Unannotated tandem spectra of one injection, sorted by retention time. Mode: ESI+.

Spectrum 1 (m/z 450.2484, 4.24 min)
strong (>30%): 227.125 245.138 415.232
medium (5-30%): 125.094 189.106 228.130 246.138 282.111 397.217 416.233

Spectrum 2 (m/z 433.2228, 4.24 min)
strong (>30%): 227.126 245.136 415.229
medium (5-30%): 107.083 125.095 189.109 228.131 246.139 397.218 416.236

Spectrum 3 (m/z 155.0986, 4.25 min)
strong (>30%): 109.100
medium (5-30%): 95.046 95.084 99.042 110.104 137.095
weak (<5%): 91.053 107.086 109.066 119.087

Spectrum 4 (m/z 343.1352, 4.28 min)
strong (>30%): 105.032 163.074
medium (5-30%): 106.039 107.050 143.104 153.087 164.074 238.116 257.223 287.149

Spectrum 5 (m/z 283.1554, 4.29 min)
strong (>30%): 107.048
medium (5-30%): 108.051 133.062 147.078 161.089 183.100 189.124
weak (<5%): 175.109 187.168 265.138

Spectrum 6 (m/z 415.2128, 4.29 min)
strong (>30%): 171.099 189.109 227.126 228.128 397.221
medium (5-30%): 107.082 129.070 135.080 261.107 379.244

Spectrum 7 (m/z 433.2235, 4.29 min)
strong (>30%): 227.126 245.136 415.231
medium (5-30%): 171.102 189.107 228.127 246.139 397.220 398.220 416.233

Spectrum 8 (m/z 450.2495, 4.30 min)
strong (>30%): 227.126 245.137 415.230
medium (5-30%): 171.101 228.129 246.138 397.221 398.225 416.235 417.237

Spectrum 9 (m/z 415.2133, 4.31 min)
strong (>30%): 171.101 227.126 397.221
medium (5-30%): 125.092 189.109 195.150 228.131 261.108 361.235 398.219

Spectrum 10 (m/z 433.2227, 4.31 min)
strong (>30%): 227.125 245.136 397.220 415.231
medium (5-30%): 171.100 228.129 246.137 259.156 398.223 416.235

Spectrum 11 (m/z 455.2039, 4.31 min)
strong (>30%): 95.088 117.038 132.947 189.058 207.138 261.109 313.085 328.654 417.248 423.228

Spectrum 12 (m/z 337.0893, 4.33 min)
strong (>30%): 99.042 189.121 211.089 257.236 273.111 300.060 319.192 335.101 335.135 335.172

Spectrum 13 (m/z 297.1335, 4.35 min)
strong (>30%): 107.048
medium (5-30%): 105.034 108.052 133.063 134.068 177.090 219.207 239.240 257.245 275.258

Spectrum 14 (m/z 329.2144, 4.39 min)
strong (>30%): 149.059
medium (5-30%): 105.033 113.095 167.116 211.131 212.133 286.272 293.210 295.227 311.217

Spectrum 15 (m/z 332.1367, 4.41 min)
strong (>30%): 105.033 149.058
medium (5-30%): 129.052 150.062 225.047
weak (<5%): 140.139 141.120 168.104 169.906 243.103

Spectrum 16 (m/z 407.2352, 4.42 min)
strong (>30%): 109.071 139.048 143.109 176.106 307.921 338.695 370.248 371.243 387.230 405.191

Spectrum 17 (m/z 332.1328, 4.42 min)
strong (>30%): 149.058
medium (5-30%): 105.032 150.063 225.040 295.227
weak (<5%): 95.086 173.127 223.062 267.206 277.217

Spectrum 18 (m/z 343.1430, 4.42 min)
strong (>30%): 105.031 163.073
medium (5-30%): 105.067 106.035 141.089 164.078 167.083 293.205 305.164 327.210

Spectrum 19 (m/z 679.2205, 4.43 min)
strong (>30%): 337.102 365.135
medium (5-30%): 311.214 338.109 351.210 363.203 365.229 366.139 487.288 544.248

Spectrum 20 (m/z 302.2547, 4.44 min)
strong (>30%): 266.245
medium (5-30%): 183.172 200.199 236.234 246.222 254.245 264.230 265.230 267.250 284.254

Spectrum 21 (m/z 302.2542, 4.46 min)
strong (>30%): 266.247
medium (5-30%): 106.063 200.205 223.199 236.234 237.241 264.223 267.248 269.147 285.279

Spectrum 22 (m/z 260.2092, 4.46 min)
strong (>30%): 106.084 199.167 207.150
medium (5-30%): 137.096 142.076 151.109 173.140 200.165 213.104 225.149

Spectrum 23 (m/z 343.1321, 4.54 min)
strong (>30%): 105.032 163.074
medium (5-30%): 145.001 147.045 161.106 164.076 213.110 240.231 307.191 341.267

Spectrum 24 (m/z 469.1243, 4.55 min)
strong (>30%): 118.095 153.092 160.985 246.113 261.113 265.179 310.158 355.241 466.248 467.249

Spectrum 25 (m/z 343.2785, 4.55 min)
strong (>30%): 240.231
medium (5-30%): 163.074 241.233
weak (<5%): 105.032 164.077

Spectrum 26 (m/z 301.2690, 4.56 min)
strong (>30%): 240.230
medium (5-30%): 113.059 177.086 177.107 218.146 241.230 249.183 258.247 267.194 285.278

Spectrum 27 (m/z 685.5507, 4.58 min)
strong (>30%): 240.230 343.294
medium (5-30%): 211.152 227.143 303.178 365.277 366.222 426.111 506.083 508.605

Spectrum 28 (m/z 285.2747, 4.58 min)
strong (>30%): 240.231
medium (5-30%): 103.073 106.084 117.088 175.205 209.133 218.128 238.101 241.233 243.233

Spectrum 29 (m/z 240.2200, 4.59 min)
strong (>30%): 105.032 163.073
medium (5-30%): 121.069 133.085 149.984 154.070 163.105 164.078 195.178 227.113

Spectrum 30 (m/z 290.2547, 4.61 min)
strong (>30%): 288.288
medium (5-30%): 242.244 254.246 255.249 272.259 273.263
weak (<5%): 118.904 161.093 197.002 226.024

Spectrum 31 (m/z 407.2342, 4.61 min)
strong (>30%): 121.036 122.035 139.048 312.157 365.132 366.199 373.202 391.208 405.227 405.255

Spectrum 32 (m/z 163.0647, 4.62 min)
strong (>30%): 105.032
medium (5-30%): 97.990 106.036 121.060 125.014 125.965 135.078 139.045 161.097

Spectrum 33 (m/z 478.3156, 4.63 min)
strong (>30%): 316.283
medium (5-30%): 231.155 239.126 280.267 281.134 293.113 317.288 323.103 434.947 475.260

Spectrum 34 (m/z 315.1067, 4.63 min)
strong (>30%): 149.059 177.088
medium (5-30%): 105.032 106.040 128.060 150.060 165.090 217.116 261.177 263.199

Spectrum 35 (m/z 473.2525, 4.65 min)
strong (>30%): 201.111 245.135 401.213
medium (5-30%): 111.043 125.092 149.056 183.103 273.163 303.040 402.219

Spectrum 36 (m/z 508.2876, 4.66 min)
strong (>30%): 273.169 401.215 473.270 474.275
medium (5-30%): 111.042 223.132 274.173 402.219 475.274 491.285

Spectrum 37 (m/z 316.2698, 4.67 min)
strong (>30%): 105.032 149.058 177.090 280.261
medium (5-30%): 97.099 150.061 212.029 220.088 250.250 281.265

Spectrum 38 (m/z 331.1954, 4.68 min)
strong (>30%): 149.058
medium (5-30%): 105.031 120.922 150.059 171.099 176.985 189.112 194.996 196.998 279.194

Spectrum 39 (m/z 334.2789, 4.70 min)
strong (>30%): 149.059 316.283
medium (5-30%): 105.032 120.069 150.062 183.100 281.254 298.269 299.272 317.287

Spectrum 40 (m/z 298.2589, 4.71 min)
strong (>30%): 280.261 281.262
medium (5-30%): 105.032 177.088 189.042 239.237 250.253 257.245 258.255 268.262

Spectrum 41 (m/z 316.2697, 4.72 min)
strong (>30%): 280.262
medium (5-30%): 149.058 177.088 214.215 250.251 262.250 281.264 298.271
weak (<5%): 109.101 278.246

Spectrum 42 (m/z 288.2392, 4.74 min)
strong (>30%): 106.085 227.199
medium (5-30%): 88.076 223.136 228.203 270.280
weak (<5%): 135.113 251.199 273.187 286.280

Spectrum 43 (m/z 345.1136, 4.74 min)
strong (>30%): 105.032 163.074
medium (5-30%): 135.064 145.080 146.099 155.104 164.079 240.233 291.193 305.130

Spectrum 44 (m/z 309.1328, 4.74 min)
strong (>30%): 119.048 131.084 147.043 161.060 171.076 178.076 195.083 235.072 267.099 277.122

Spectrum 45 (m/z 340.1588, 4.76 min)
strong (>30%): 105.032 163.073 177.089 338.104
medium (5-30%): 133.064 178.092 191.101 201.110 338.207 338.337

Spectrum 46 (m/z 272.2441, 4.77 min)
strong (>30%): 254.245 255.248
medium (5-30%): 187.087 224.233 238.227 257.245
weak (<5%): 161.128 176.972 210.085 236.233

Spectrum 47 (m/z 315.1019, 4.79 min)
strong (>30%): 105.032 149.058 177.089
medium (5-30%): 150.059 178.094 277.217 295.193 297.145 297.253 298.155

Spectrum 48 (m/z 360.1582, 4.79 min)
strong (>30%): 105.032 163.074
medium (5-30%): 106.038 164.078
weak (<5%): 99.040 205.055 243.217 281.207 304.137 340.696

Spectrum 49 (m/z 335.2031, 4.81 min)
strong (>30%): 149.058 150.060 316.284 333.203
medium (5-30%): 105.031 111.076 133.098 151.066 209.116 274.243

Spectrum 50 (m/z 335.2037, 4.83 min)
strong (>30%): 105.033 149.058 150.061 151.063 220.076 245.084 247.096 298.272 316.283 333.203

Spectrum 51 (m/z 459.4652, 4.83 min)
strong (>30%): 230.247
medium (5-30%): 159.111 160.990 211.077 217.040 231.249 296.044 296.123 304.158 443.321

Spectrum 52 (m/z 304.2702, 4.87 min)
strong (>30%): 268.262 286.273
medium (5-30%): 113.059 238.256 250.249 251.237 256.258 269.263 285.277 287.278

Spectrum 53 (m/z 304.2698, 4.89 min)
strong (>30%): 268.260 286.272
medium (5-30%): 97.099 111.079 113.057 206.198 242.143 256.261 269.264 287.274

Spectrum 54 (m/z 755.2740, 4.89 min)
strong (>30%): 180.094 183.129 221.117 227.128 231.112 365.126 470.193 513.098 695.292 753.440

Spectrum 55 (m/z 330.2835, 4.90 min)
strong (>30%): 149.058
medium (5-30%): 98.982 105.032 150.063 176.988 277.216 294.276
weak (<5%): 106.033 253.062 312.283

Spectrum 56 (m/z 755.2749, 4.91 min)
strong (>30%): 113.101 124.069 141.087 159.116 241.160 365.135 650.366 719.041 751.402 752.382

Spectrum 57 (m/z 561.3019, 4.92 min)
strong (>30%): 213.111 227.125 355.209 373.220 387.238 525.302 543.310 544.316
medium (5-30%): 245.137 401.213

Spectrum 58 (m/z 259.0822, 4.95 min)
strong (>30%): 97.066 106.033 123.118 141.095 145.063 201.159 207.146 219.213 229.119 257.250

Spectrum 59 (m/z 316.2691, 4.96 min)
strong (>30%): 149.059
medium (5-30%): 105.032 107.083 150.061 177.089 178.096 280.263 281.263 298.271 299.271

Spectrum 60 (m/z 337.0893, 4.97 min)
strong (>30%): 150.060 163.146 185.048 237.105 245.097 246.085 296.143 317.155 335.224
medium (5-30%): 106.037

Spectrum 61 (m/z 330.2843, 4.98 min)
strong (>30%): 149.059 294.277
medium (5-30%): 105.032 150.061 264.267 265.268 295.277 296.281 312.287 313.285

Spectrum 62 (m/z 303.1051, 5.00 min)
strong (>30%): 113.055 120.075 145.084 285.273 301.141
medium (5-30%): 136.917 141.089 149.061 259.051 259.159

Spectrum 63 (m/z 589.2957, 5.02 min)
strong (>30%): 213.111 227.126 383.204 401.213 402.218 415.229 553.298 571.310
medium (5-30%): 397.217 572.316

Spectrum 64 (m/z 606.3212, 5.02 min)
strong (>30%): 227.126 365.137 383.205 401.216 415.233 553.299 571.309
medium (5-30%): 213.112 402.216 572.313

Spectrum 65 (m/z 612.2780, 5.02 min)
strong (>30%): 217.098 227.125 251.128 261.138 288.117 337.095 365.131 558.320 609.299 610.317

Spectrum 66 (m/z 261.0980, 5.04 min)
strong (>30%): 127.069 139.066 168.110 187.079 217.093 220.271 223.110 226.152 245.137 259.089

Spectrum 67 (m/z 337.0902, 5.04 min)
strong (>30%): 151.057 173.132 202.122 207.095 207.136 244.077 258.098 267.054 307.726 335.218

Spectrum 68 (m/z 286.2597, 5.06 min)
strong (>30%): 268.261
medium (5-30%): 139.110 215.177 238.256 250.250 269.265
weak (<5%): 110.075 123.116 233.099 240.078

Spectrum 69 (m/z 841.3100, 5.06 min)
strong (>30%): 129.067 131.083 143.070 221.132 279.171 421.191 481.210 520.252 541.243 760.344

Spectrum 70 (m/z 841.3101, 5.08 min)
strong (>30%): 91.052 119.085 131.086 157.097 217.122 279.174 293.140 421.204 828.766 839.326

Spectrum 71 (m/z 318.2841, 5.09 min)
strong (>30%): 105.031 149.056 177.090 282.278 300.288 316.312
medium (5-30%): 150.061 178.091 197.083 301.288

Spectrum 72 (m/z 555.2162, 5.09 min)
strong (>30%): 95.047 117.068 165.130 223.095 261.112 299.196 357.178 369.210 370.717 553.328

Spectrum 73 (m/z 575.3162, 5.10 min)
strong (>30%): 227.126 245.135 337.102 369.225 387.236 415.231 557.330
medium (5-30%): 125.094 261.107 539.315

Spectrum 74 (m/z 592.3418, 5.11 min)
strong (>30%): 227.125 245.136 369.227 387.239 415.229 539.315 540.321 557.329 575.342
medium (5-30%): 153.091

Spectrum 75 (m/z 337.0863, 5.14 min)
strong (>30%): 110.989 111.043 121.029 133.852 216.183 223.071 228.079 280.072 335.174 335.214

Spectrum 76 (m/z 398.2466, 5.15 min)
strong (>30%): 300.289
medium (5-30%): 105.068 107.084 123.118 189.162 193.122 213.066 267.171 282.268 381.257

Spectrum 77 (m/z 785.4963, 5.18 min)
strong (>30%): 268.262 371.326
medium (5-30%): 269.265 372.328 373.330
weak (<5%): 177.052 211.202 270.266 373.164 415.199

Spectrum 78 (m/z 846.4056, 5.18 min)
strong (>30%): 119.084 415.210 437.193
medium (5-30%): 135.079 281.137 416.213 417.218 432.236 433.239 438.195

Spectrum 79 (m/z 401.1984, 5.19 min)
strong (>30%): 201.111
medium (5-30%): 101.058 111.042 129.053 155.106 183.099 202.116 255.158 273.165 274.171

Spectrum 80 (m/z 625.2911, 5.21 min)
strong (>30%): 310.231 337.102 338.105
medium (5-30%): 167.109 283.094 335.213 366.138 416.222 453.962 569.298

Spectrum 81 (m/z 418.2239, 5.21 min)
strong (>30%): 401.216
medium (5-30%): 109.099 119.089 120.086 135.078 255.159 348.220 357.204 402.215 416.245

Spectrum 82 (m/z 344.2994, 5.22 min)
strong (>30%): 308.293
medium (5-30%): 105.032 163.074 164.076 225.219 278.282 309.296 326.302
weak (<5%): 242.247 291.266

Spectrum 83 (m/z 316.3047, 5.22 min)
strong (>30%): 105.033 149.059
medium (5-30%): 106.085 150.061 169.083 177.089 178.092 280.128 299.231 314.316

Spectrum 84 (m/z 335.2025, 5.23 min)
strong (>30%): 135.104 143.082 149.056 150.061 181.115 275.202 287.126 292.205 315.207 319.173

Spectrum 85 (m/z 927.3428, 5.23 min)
strong (>30%): 117.073 159.113 167.084 307.165 308.294 344.319 417.189 567.254 687.293 923.020

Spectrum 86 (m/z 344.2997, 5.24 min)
strong (>30%): 163.074 308.293
medium (5-30%): 105.033 164.081 225.220 242.248 278.282 306.278 309.295 326.303

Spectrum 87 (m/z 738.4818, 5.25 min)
strong (>30%): 344.314
medium (5-30%): 308.293 326.303 345.316
weak (<5%): 278.281 290.285 306.276 309.296 327.306 346.320

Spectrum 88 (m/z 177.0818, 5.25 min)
strong (>30%): 105.032
medium (5-30%): 106.036 123.042
weak (<5%): 78.907 107.038 121.025 121.106 123.116 124.049 161.061

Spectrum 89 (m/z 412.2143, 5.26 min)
strong (>30%): 177.090
medium (5-30%): 105.032 178.092 201.110 273.167 377.194
weak (<5%): 111.042 123.043 195.100 395.203

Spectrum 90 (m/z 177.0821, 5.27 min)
strong (>30%): 105.033
medium (5-30%): 106.035 106.992 114.972 123.041 124.046 131.085 134.061 135.044 149.131

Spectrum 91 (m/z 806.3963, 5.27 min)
strong (>30%): 177.090 395.204 417.186
medium (5-30%): 105.032 178.093 273.169 396.206 412.231 418.191
weak (<5%): 129.054

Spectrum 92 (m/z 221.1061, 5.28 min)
strong (>30%): 105.033 163.074
medium (5-30%): 106.033 115.055 118.064 133.099 164.077 184.024 187.144 204.139

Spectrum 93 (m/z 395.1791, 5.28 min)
strong (>30%): 177.089
medium (5-30%): 105.032 178.094 195.123 201.109 240.127 273.169 377.202 378.207
weak (<5%): 213.084

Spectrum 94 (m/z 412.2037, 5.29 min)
strong (>30%): 177.089
medium (5-30%): 105.032 119.082 178.093 195.096 201.110 273.165 297.082 377.195 378.188

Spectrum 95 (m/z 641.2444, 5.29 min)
strong (>30%): 157.098 165.072 167.105 264.264 295.223 335.213 337.109 365.127 508.260 639.361

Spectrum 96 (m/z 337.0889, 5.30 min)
strong (>30%): 335.218
medium (5-30%): 95.082 98.955 137.134 144.081 199.047 218.087 265.163 287.143 314.166

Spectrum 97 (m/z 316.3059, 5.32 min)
strong (>30%): 105.031 149.059
medium (5-30%): 106.087 150.062 177.089 178.092 255.232 256.234 301.218
weak (<5%): 224.127

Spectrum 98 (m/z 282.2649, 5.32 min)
strong (>30%): 252.266 264.267
medium (5-30%): 95.084 109.098 121.106 141.092 157.056 167.152 178.996 181.085

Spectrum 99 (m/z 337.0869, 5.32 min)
strong (>30%): 335.216
medium (5-30%): 195.102 200.163 201.072 220.147 277.214 315.048 316.122 317.257 329.664

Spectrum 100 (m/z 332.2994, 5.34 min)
strong (>30%): 149.058
medium (5-30%): 105.032 150.063
weak (<5%): 106.036 148.861 234.093 243.213 279.237 284.259 330.294

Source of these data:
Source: Homo sapiens
MS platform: maXis
Material: skin swab
Study: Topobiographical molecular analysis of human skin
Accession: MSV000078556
